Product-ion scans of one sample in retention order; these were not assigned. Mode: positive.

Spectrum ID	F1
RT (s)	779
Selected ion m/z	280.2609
#mz  I
95.0851  1000
96.0875  91
97.0641  141
97.1008  239
98.0974  53
100.0754  153
105.0691  236
107.0847  189
109.0641  53
109.1007  443
110.1037  40
111.0805  86
111.1141  46
114.0912  102
119.0839  216
121.1003  140
123.1165  128
125.0953  56
133.1013  177
135.1174  57
137.0960  53
147.1157  82
//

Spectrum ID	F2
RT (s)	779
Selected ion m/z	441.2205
#mz  I
143.1316  74
165.0193  117
165.0895  80
167.1029  250
170.0112  69
181.0829  1000
182.0867  102
183.0973  102
185.0089  69
187.0011  141
189.0125  262
210.0073  63
301.1351  280
311.2940  120
311.3207  96
313.0953  70
329.0971  693
330.0926  177
331.1157  194
336.1943  71
439.2732  69
441.2245  762
//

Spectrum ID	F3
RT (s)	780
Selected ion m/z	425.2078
#mz  I
97.1061  125
133.0885  122
138.0355  171
139.1115  441
140.9847  152
147.0014  127
149.0248  261
167.0676  316
168.0065  155
171.9981  190
185.1161  272
203.1273  141
217.0109  174
281.1370  962
309.1230  250
310.1302  141
315.0904  464
327.1419  131
365.1926  1000
366.1910  247
366.2099  222
425.2105  829
//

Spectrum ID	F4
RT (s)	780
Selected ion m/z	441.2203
#mz  I
165.0886  103
167.1044  243
170.9991  108
181.0815  876
182.0373  78
182.0830  123
183.1032  88
189.0099  130
224.1329  68
228.0351  73
301.1887  70
311.3016  84
317.1330  185
318.0583  71
327.0858  142
329.0957  1000
329.1700  69
330.1009  306
331.1095  225
331.1283  209
332.1141  116
441.2212  762
//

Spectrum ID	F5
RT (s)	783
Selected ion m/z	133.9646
#mz  I
94.8975  85
97.0040  125
98.0078  123
98.9622  302
99.9490  94
100.9556  230
101.9462  89
104.9516  105
107.0125  79
109.0231  123
115.9631  576
116.9699  510
117.9592  677
118.9646  1000
119.9757  97
121.9554  75
124.9661  152
125.9672  104
126.9638  424
127.9616  153
128.9631  349
131.9820  94
//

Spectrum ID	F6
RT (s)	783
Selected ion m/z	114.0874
#mz  I
98.0039  727
100.9572  1000
103.9439  711
105.0145  258
105.9408  500
107.9460  381
109.9381  247
110.9328  356
111.9433  247
//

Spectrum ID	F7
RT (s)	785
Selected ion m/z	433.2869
#mz  I
107.0804  180
109.1016  182
119.0859  175
135.0816  246
139.0727  122
142.0605  149
149.0220  297
154.1258  190
176.9715  118
183.0667  162
199.0383  207
199.0900  134
205.0204  141
222.1160  118
244.0537  143
304.1436  120
312.3021  212
329.1816  180
353.2032  130
368.1844  156
370.1696  126
431.3197  1000
//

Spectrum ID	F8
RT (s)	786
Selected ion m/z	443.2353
#mz  I
121.0604  62
127.1124  51
143.1074  122
167.0979  59
171.0035  139
181.0844  64
183.0981  101
185.1167  70
189.0149  226
205.0236  48
259.0572  527
260.0692  64
278.8207  50
301.1419  466
317.1387  117
329.0979  60
331.1134  356
371.1848  1000
372.1819  381
441.2214  90
441.3519  72
443.2370  416
//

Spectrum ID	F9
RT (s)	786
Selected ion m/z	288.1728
#mz  I
100.9851  55
117.9577  78
119.0839  178
127.9910  81
128.9743  59
145.1071  84
145.9495  58
152.9890  67
153.0693  71
160.9740  58
168.8882  71
170.8857  55
171.1292  58
194.8680  60
196.1112  1000
197.1135  242
204.8569  55
216.8919  121
224.9238  56
272.1363  107
286.2343  58
288.1725  287
//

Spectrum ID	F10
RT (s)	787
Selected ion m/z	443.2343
#mz  I
125.0967  66
143.1068  95
167.1023  221
181.0849  132
183.0938  145
189.0157  349
205.0132  126
242.0908  68
259.0574  676
260.0616  85
272.7909  74
297.2377  84
301.1402  308
301.1969  82
302.1417  134
317.1302  125
331.1111  504
332.1120  81
371.1825  1000
372.1866  232
441.2759  69
443.2395  489
//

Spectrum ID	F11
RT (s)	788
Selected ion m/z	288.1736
#mz  I
113.9633  182
115.9668  134
119.0835  237
127.9793  88
128.9542  87
138.0048  102
163.9019  93
164.8993  113
174.9570  126
180.0888  244
181.0447  95
189.8761  142
195.1056  131
196.1114  1000
197.1132  118
200.8623  100
205.9666  108
207.0537  124
219.0928  97
220.0852  126
272.1418  93
288.1706  478
//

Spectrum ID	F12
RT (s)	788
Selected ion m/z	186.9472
#mz  I
97.9686  249
98.9603  243
99.9726  130
100.9301  205
103.0660  118
109.1009  78
114.9499  67
116.9704  709
117.9796  307
118.9438  213
118.9659  329
120.9686  90
123.9575  92
126.9666  1000
128.9389  198
128.9528  159
129.9642  93
130.9865  77
138.9725  66
145.9875  72
146.9712  84
177.1357  80
//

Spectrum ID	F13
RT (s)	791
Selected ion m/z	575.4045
#mz  I
113.0579  52
133.0864  116
136.0942  40
158.9670  46
165.0882  66
166.0954  43
229.1604  44
231.1841  62
234.1971  65
264.2123  46
277.2102  74
280.0633  54
281.8717  46
309.2365  44
314.7973  42
331.1526  58
341.3714  41
373.6904  41
405.3074  48
491.1322  41
573.4453  60
575.4116  1000
//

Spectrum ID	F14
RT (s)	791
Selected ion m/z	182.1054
#mz  I
95.9728  73
96.9359  193
96.9730  215
97.9681  986
98.8951  92
98.9397  64
98.9642  131
99.9364  172
100.9334  96
112.9602  74
113.9629  339
114.9466  115
115.0051  71
116.9704  1000
117.9796  110
118.9435  144
126.9695  438
127.9756  103
128.9430  144
131.9731  75
132.9624  74
154.0648  66
//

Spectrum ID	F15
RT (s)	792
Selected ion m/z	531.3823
#mz  I
95.0949  42
121.0638  36
186.9613  52
209.1251  43
216.1454  36
230.0468  39
255.2440  42
278.1608  39
293.8498  40
300.1078  46
311.1761  40
317.0094  38
317.9922  38
336.2739  39
342.0238  46
370.1738  52
397.2859  52
404.8690  37
435.8475  46
529.1947  49
529.4403  45
531.3863  1000
//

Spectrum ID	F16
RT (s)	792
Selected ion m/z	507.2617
#mz  I
97.0633  608
109.1160  637
114.0939  676
124.0365  500
133.0878  1000
149.0261  578
149.1364  520
169.1282  578
179.0056  569
204.9344  539
235.0545  578
258.8777  588
271.9549  637
305.1217  843
355.1855  588
358.1830  598
359.1805  598
360.1821  520
405.7868  529
412.6938  608
463.3272  539
505.3357  775
//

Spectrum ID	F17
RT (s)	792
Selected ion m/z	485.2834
#mz  I
101.0613  83
105.0591  55
107.0873  48
111.0819  89
112.1028  49
133.1009  1000
134.1042  287
140.9805  51
149.0945  74
150.1241  74
153.0908  74
171.1048  88
172.1102  49
173.1259  50
189.0213  58
228.2365  56
301.1379  51
354.6828  53
378.1312  49
470.2514  65
483.2269  98
485.2775  57
//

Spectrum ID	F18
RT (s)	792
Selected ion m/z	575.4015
#mz  I
121.0647  558
144.0258  558
170.0453  558
174.1238  547
217.1523  737
233.1036  621
234.1999  610
257.1574  589
259.2845  663
292.2347  579
317.9828  642
318.2283  737
387.0583  705
387.2997  610
387.3495  547
395.1185  568
421.8558  695
432.7163  600
466.7661  631
486.3858  631
520.2510  579
573.4244  1000
//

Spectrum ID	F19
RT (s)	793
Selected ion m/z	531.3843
#mz  I
108.0876  40
133.0856  118
135.0428  33
163.0383  31
165.0947  48
184.1296  31
221.9661  34
222.1347  35
232.9939  38
259.0604  31
277.2290  62
294.1303  40
328.1948  34
341.0000  36
356.9678  32
400.8674  33
402.4221  34
448.7891  36
529.2170  33
529.3116  34
529.3951  41
531.3892  1000
//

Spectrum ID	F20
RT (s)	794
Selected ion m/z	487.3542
#mz  I
95.0612  33
97.0300  21
121.0648  19
133.1002  52
134.1030  32
140.9770  18
150.1287  22
182.0066  18
211.1160  17
217.1814  19
233.1977  22
244.1992  19
257.2671  21
271.0290  17
277.2470  20
343.0307  24
385.8308  18
417.5093  18
450.4002  19
485.2994  20
485.4151  26
487.3611  1000
//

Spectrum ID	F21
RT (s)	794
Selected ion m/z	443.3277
#mz  I
121.0584  126
139.1157  110
149.0266  212
149.0479  102
159.0088  149
167.1051  199
181.0851  115
183.0953  271
189.0125  290
233.1953  119
259.0508  162
271.1568  108
301.1441  165
311.2878  149
311.3136  113
316.9737  102
331.1109  1000
331.1746  212
332.1114  160
332.1383  277
333.0838  160
372.1779  110
//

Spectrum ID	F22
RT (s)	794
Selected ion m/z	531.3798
#mz  I
107.0877  25
110.0214  31
117.0862  30
121.0975  30
131.0959  49
162.1230  27
171.1660  25
186.0102  26
233.1931  33
233.2265  27
239.9190  27
246.0315  32
277.2137  46
300.7851  25
311.0170  30
311.2943  24
349.0226  30
360.7147  26
371.2593  25
444.7847  26
453.1325  24
531.3870  1000
//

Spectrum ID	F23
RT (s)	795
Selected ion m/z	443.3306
#mz  I
95.0819  16
113.9611  16
121.0665  24
125.0936  15
149.0181  52
158.0256  15
165.0853  15
171.0027  19
183.0977  78
189.0166  56
259.0541  16
261.1284  31
301.1422  23
329.1011  24
330.1037  22
331.1171  73
332.1139  53
371.1833  22
402.2515  19
441.2678  21
441.3438  39
443.3352  1000
//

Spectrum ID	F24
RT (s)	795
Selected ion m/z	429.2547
#mz  I
97.0992  188
98.1090  154
109.0976  149
116.0553  170
116.0759  204
119.0837  215
121.0992  254
139.1223  238
149.0256  262
174.1291  188
185.1120  306
189.0199  288
219.0275  149
241.0647  157
282.2949  152
311.2991  1000
312.2906  264
317.1606  178
339.1707  175
349.9489  152
370.1803  178
427.3087  152
//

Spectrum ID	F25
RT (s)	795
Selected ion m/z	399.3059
#mz  I
115.9597  61
119.0869  45
124.9995  46
147.0347  56
149.0368  50
151.0794  45
185.0094  45
197.0176  63
217.1068  53
219.1705  46
279.2754  55
283.2611  141
285.0729  95
285.1990  46
286.1324  56
287.1130  49
295.0608  45
297.2842  52
311.3108  130
318.1320  47
352.4010  54
399.3111  1000
//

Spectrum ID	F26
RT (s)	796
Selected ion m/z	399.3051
#mz  I
120.0529  28
137.0553  33
140.8730  32
154.0067  31
187.0306  37
188.0209  28
192.0246  30
197.0515  28
199.1548  30
206.8845  31
209.0473  33
217.1082  68
271.1896  30
285.0675  40
285.1062  28
306.8105  29
307.1345  27
311.2873  52
318.1271  27
330.1979  29
357.0084  29
399.3094  1000
//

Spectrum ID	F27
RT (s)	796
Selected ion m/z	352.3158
#mz  I
95.0857  1000
97.9667  76
101.0597  63
109.1003  217
110.1012  64
121.1049  130
123.1212  132
125.0940  102
131.9257  75
133.1021  120
138.1328  59
141.9759  76
142.0158  59
151.1584  62
161.1352  98
163.9511  57
188.0126  61
192.8757  71
198.8601  61
201.0182  60
203.9845  59
292.0903  63
//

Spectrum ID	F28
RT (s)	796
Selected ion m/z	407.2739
#mz  I
111.1162  81
112.0479  48
121.0331  53
124.0376  35
127.1061  37
127.9706  32
143.9839  37
149.0221  1000
149.0720  47
150.0249  99
167.0299  45
168.0321  56
169.0410  39
171.0942  35
175.1118  34
275.9948  39
276.1105  57
277.9439  36
293.1346  32
349.2374  39
373.2122  34
405.2601  224
//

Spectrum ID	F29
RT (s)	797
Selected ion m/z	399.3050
#mz  I
107.0864  24
135.0848  19
155.0110  19
168.0381  26
169.1199  19
170.0045  25
171.0070  23
172.0243  31
202.0471  23
207.0230  22
214.0785  19
217.0990  22
218.8787  23
230.2435  21
236.9426  20
283.2545  52
285.0676  38
286.0739  34
310.2883  24
311.2983  56
328.0320  24
399.3064  1000
//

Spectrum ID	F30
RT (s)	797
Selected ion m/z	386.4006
#mz  I
95.0835  421
109.1003  243
116.0536  158
120.0836  216
128.1447  216
149.0310  380
155.9966  222
165.0025  184
188.0512  161
194.0362  213
200.0477  161
223.0643  237
225.0400  205
236.9073  260
262.2461  161
296.3275  497
297.3410  237
338.3784  541
350.4021  289
368.3939  1000
368.4448  248
369.3983  167
//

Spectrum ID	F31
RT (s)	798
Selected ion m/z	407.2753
#mz  I
111.1135  91
112.1196  94
127.0741  82
133.0880  77
149.0220  1000
150.0267  137
150.0523  157
154.1242  88
160.9707  94
163.0586  74
167.0340  103
168.0284  550
169.9965  103
170.0178  94
174.1331  87
182.9473  98
196.1062  93
248.1485  72
294.3618  84
335.1533  93
374.1860  69
405.2587  958
//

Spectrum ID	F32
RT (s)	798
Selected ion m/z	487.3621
#mz  I
101.0602  35
121.0614  25
149.0205  35
149.1122  31
165.0916  35
186.9868  24
233.1894  30
256.2548  43
301.0545  28
301.1373  50
311.2919  27
331.9738  27
334.0170  24
337.0218  27
360.3409  27
371.9256  30
381.3221  26
434.1966  29
443.2263  26
485.1097  277
485.3732  38
487.3612  1000
//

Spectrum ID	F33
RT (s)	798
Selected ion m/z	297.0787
#mz  I
95.0854  634
95.9684  159
99.0775  237
100.0724  213
109.1009  503
125.0911  159
135.1159  256
149.0237  198
158.9268  170
169.1206  153
177.1614  163
183.1349  174
210.0957  262
223.8864  166
225.1125  282
237.0479  153
256.2627  1000
257.2847  153
265.0170  260
267.0073  187
267.9941  183
283.0323  174
//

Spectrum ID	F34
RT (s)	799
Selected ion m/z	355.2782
#mz  I
95.0835  176
100.0763  104
109.1025  98
113.1079  116
119.0818  127
125.9712  147
128.1096  102
132.9565  95
163.9358  95
173.0182  112
184.0320  118
185.0146  125
193.0564  120
194.8763  116
200.9838  104
225.0926  122
241.0102  110
245.0267  112
256.2589  104
290.8853  108
336.8531  106
355.2801  1000
//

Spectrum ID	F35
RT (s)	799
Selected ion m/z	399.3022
#mz  I
134.1241  23
149.0307  25
153.0170  25
160.1237  21
171.0054  45
188.0313  25
199.0584  24
209.0542  27
230.2495  31
260.0402  21
269.0831  36
277.8471  22
283.2627  47
287.0914  45
287.1546  23
289.1071  23
301.1390  34
311.3109  26
312.2880  31
324.3129  22
384.2751  23
399.3076  1000
//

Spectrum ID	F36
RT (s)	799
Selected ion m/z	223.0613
#mz  I
96.9384  525
97.9687  1000
98.9641  188
107.0472  201
113.9684  252
114.9500  320
116.9694  622
117.9799  179
118.0033  158
124.9404  147
126.9667  311
127.9749  379
128.9566  158
131.9441  201
137.9580  153
155.9749  210
184.9971  149
190.9967  436
192.0079  175
192.9966  219
209.0085  722
210.0157  339
//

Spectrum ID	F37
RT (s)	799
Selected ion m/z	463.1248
#mz  I
149.0450  112
167.0556  40
207.0325  277
208.0306  56
223.0628  1000
224.0634  213
225.0427  499
226.0433  100
227.0397  48
266.9991  78
267.9978  37
281.0508  652
282.0530  188
283.0472  106
285.0089  126
297.0810  76
298.0834  38
299.0609  750
300.0602  173
301.0590  76
355.0680  91
356.0678  43
//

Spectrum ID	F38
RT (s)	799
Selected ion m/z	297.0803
#mz  I
102.0929  110
106.0635  99
107.0812  181
116.9955  169
121.1065  172
135.1168  198
141.0006  107
165.9950  106
207.0300  309
209.0111  112
225.0374  175
225.1123  162
226.0408  178
249.0002  112
249.9924  150
256.2653  1000
265.0187  296
267.0048  125
268.0003  243
278.9665  109
281.0475  116
283.0323  124
//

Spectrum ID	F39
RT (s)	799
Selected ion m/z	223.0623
#mz  I
94.9431  261
95.0854  249
96.9372  477
97.9675  1000
111.9725  174
113.9633  197
114.9468  326
114.9707  246
115.9772  269
116.9709  444
126.9671  900
127.9740  272
137.9623  261
149.0409  226
153.0051  185
162.9637  287
190.9987  831
191.9992  238
207.0306  582
208.0294  226
209.0069  574
209.0470  187
//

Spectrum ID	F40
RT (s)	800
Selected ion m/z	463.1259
#mz  I
149.0438  103
167.0582  51
207.0314  264
208.0331  37
223.0624  1000
224.0647  199
225.0431  616
226.0419  89
227.0377  86
267.0006  109
267.9996  48
281.0507  746
282.0507  235
283.0457  161
284.0535  40
285.0092  92
297.0819  85
298.0776  46
299.0611  832
300.0634  250
301.0566  108
355.0675  61
//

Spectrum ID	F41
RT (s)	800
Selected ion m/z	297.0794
#mz  I
95.0503  179
95.0853  421
97.0611  176
102.0938  231
107.0891  155
108.0859  281
109.1005  519
117.9565  150
119.0832  269
121.0602  148
121.0986  202
135.1155  198
149.0193  148
155.9601  183
172.8971  155
173.8770  162
249.0062  202
256.2633  1000
257.2563  240
265.0378  181
266.9933  245
283.0382  376
//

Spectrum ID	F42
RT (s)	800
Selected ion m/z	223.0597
#mz  I
96.9362  676
97.9433  146
97.9674  1000
98.8963  170
98.9647  292
99.9366  158
107.0749  163
113.9651  480
114.9483  235
116.9702  619
117.9802  254
126.9678  324
127.9745  420
137.9621  362
139.9673  187
141.9587  213
155.9736  161
181.0156  146
191.0002  362
207.0292  156
209.0053  372
209.0354  235
//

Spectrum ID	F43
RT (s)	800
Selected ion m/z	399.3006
#mz  I
98.0681  315
100.0797  278
149.0265  460
160.0327  358
175.0306  294
230.1072  310
258.8812  294
270.0106  283
278.8954  321
283.2562  364
287.0842  465
289.0943  497
306.9777  294
311.2907  1000
313.1666  321
314.9904  294
327.1670  294
337.1740  283
338.2254  380
339.0907  294
354.3313  283
354.8064  321
//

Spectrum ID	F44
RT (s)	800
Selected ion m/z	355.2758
#mz  I
95.1028  137
102.1243  144
116.9851  120
135.9301  113
149.1286  211
168.0084  158
174.0147  110
174.1267  127
175.0145  120
181.1605  115
205.8699  117
209.0283  122
228.8901  127
229.9300  166
261.0149  132
282.3024  156
294.0124  125
324.3374  130
324.3609  122
331.8596  117
353.3029  113
355.2752  1000
//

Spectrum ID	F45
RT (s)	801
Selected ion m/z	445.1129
#mz  I
127.1115  130
147.0662  217
149.0483  98
165.0755  72
167.0545  113
183.1053  86
187.0173  76
202.1138  75
203.0998  75
205.0177  87
207.0294  92
223.0572  77
225.0424  122
314.1697  72
321.0284  72
324.9943  93
331.1356  72
341.0089  87
341.0401  92
342.0078  118
443.2371  86
443.3330  1000
//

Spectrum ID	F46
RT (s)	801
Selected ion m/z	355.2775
#mz  I
95.0828  744
96.9403  600
97.0958  611
100.0761  1000
111.1206  611
117.9757  600
139.0230  678
140.9996  733
189.1632  611
200.8606  611
213.8100  633
217.9714  622
235.9619  655
242.0396  633
248.9452  644
251.8220  666
258.1992  666
275.2624  644
282.2903  655
284.7555  600
301.1701  666
334.2149  655
//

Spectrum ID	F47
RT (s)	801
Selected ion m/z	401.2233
#mz  I
121.0617  46
121.1012  31
125.0942  114
131.9723  34
149.0261  166
256.2577  48
259.0652  31
283.2664  54
289.0992  53
296.2977  30
311.2877  60
311.3260  39
312.2917  45
319.0550  31
358.1512  31
376.1653  38
399.3095  1000
//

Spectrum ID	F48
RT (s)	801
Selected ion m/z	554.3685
#mz  I
95.0844  89
99.0779  74
117.0971  87
133.0839  165
177.1223  113
184.0343  79
233.0544  96
289.3251  83
311.3106  76
314.3326  74
321.1092  85
357.2079  83
365.6626  74
371.9088  74
387.9865  74
435.7959  76
449.8979  78
451.0367  77
551.6318  319
552.3411  86
552.6569  223
554.3706  1000
//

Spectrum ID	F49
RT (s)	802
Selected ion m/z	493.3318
#mz  I
95.0922  727
133.0874  627
137.1344  554
151.1176  645
159.0842  591
163.0721  691
170.1317  682
179.0076  618
185.0293  573
194.1352  645
207.0907  645
217.1122  754
237.9677  600
246.2173  745
303.9727  618
310.8409  563
318.7997  1000
355.9377  627
373.9968  581
413.8097  727
491.2934  709
491.3280  782
//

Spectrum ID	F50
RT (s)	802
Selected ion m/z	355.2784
#mz  I
95.0855  137
107.0863  45
109.0993  78
119.9703  30
121.0993  31
133.9278  41
158.0214  40
170.8737  30
178.0109  36
197.1299  33
199.8772  32
204.0926  33
205.0813  37
210.0036  30
249.0381  29
254.0675  37
285.0087  42
294.9120  31
322.9749  30
324.3260  33
336.1675  30
355.2821  1000
//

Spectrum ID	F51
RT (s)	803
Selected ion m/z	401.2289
#mz  I
107.0852  31
116.9689  37
121.0653  44
129.0166  32
139.0006  64
185.0775  44
185.1575  32
192.0420  32
246.9229  30
283.2630  179
284.2625  45
289.1028  39
311.2909  80
312.2990  43
315.1911  32
340.1849  35
356.1455  30
399.3085  1000
//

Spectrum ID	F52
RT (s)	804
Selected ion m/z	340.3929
#mz  I
95.0866  109
97.0649  67
97.1022  71
111.0834  66
111.1155  66
113.9753  54
114.0916  85
116.9699  55
125.1312  73
127.9921  47
130.9335  78
135.1192  71
141.9654  66
147.1094  61
159.0119  55
181.1790  49
184.0080  43
205.0593  53
240.0796  45
261.0437  51
296.3269  44
340.3972  1000
//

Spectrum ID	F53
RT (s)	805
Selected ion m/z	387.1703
#mz  I
296.3349  44
346.1619  80
364.1623  30
368.3875  64
385.2918  1000
//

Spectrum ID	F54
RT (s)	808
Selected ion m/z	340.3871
#mz  I
95.0864  638
97.1033  948
100.9573  448
111.0760  491
111.1083  440
117.0505  517
123.1168  1000
144.9815  448
145.0898  457
175.1094  517
182.1220  517
183.9042  578
188.8914  491
200.0204  465
207.0840  655
211.0083  491
213.8701  526
214.2202  474
217.0602  526
227.8265  603
235.8884  448
239.8779  560
//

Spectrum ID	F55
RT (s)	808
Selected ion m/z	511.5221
#mz  I
97.0986  51
115.9604  50
127.1161  47
133.0852  47
145.0957  43
157.1092  44
198.0193  48
251.1025  58
256.2617  1000
257.2636  276
257.3055  59
273.7905  47
283.2674  281
283.3209  43
284.2980  80
284.9705  52
286.9518  44
289.8530  46
363.7861  47
369.1251  48
487.0011  45
509.2862  43
//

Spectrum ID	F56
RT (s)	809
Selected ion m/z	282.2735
#mz  I
95.0509  84
95.0850  1000
96.0859  74
97.0627  219
97.1000  429
100.0751  325
105.0690  285
107.0850  356
109.1008  548
111.0799  219
114.0885  132
116.9695  119
119.0834  166
121.0987  124
123.1156  103
126.0958  75
128.1032  94
133.1027  76
135.1162  141
190.8752  109
200.8662  90
208.8819  74
//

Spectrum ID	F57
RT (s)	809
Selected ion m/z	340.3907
#mz  I
95.0914  51
97.0640  63
97.1033  50
105.0384  45
109.1020  50
111.0795  80
111.1159  92
114.0881  58
119.0876  80
121.1010  92
123.1182  70
139.1319  55
149.1275  68
174.9978  52
181.9916  68
195.9736  51
240.0909  45
240.2274  65
272.8858  54
278.2794  46
296.3174  72
340.3902  1000
//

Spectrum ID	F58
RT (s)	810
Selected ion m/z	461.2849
#mz  I
119.0831  36
123.1166  38
149.0403  43
207.0337  71
215.0572  34
223.0619  209
224.0614  51
225.0398  159
266.9982  39
269.9126  39
278.0756  32
281.0480  178
282.0547  50
284.3288  33
285.0036  60
286.0122  50
299.0698  154
335.1526  42
375.1938  42
426.1174  32
459.3415  71
461.2852  1000
//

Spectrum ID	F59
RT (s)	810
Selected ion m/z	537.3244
#mz  I
109.1001  168
128.1520  118
149.0444  111
201.9338  113
210.9944  144
223.0735  113
256.2604  1000
257.2790  128
263.2376  173
282.2738  109
283.2662  208
284.2967  142
284.3332  117
294.2430  149
310.9426  115
311.3041  403
351.9993  106
352.3445  122
363.7881  180
405.9846  131
408.7889  180
494.8021  111
//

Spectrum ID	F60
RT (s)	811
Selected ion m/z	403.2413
#mz  I
109.0976  445
111.0050  246
115.9638  196
117.9336  182
119.0916  348
122.0798  157
127.1069  157
129.0155  326
135.0753  160
149.0227  823
157.0139  188
172.0043  193
185.0816  348
204.9974  182
207.0174  157
215.7852  168
225.0269  171
283.2624  1000
284.2671  196
356.1040  163
401.2870  268
403.2390  401
//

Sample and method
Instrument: compact
Preparation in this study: Cultures grown on Cheese Curd Agar, extracted with acetonitrile, analysed by LC-MS/MS on a Bruker compact instrument.
Sample: extract: acetonitrile; method: LC-MS/MS, Bruker compact; medium: Cheese Curd Agar; run type: medium control
Dataset: 20200304 WT laeA P.solitum extracts
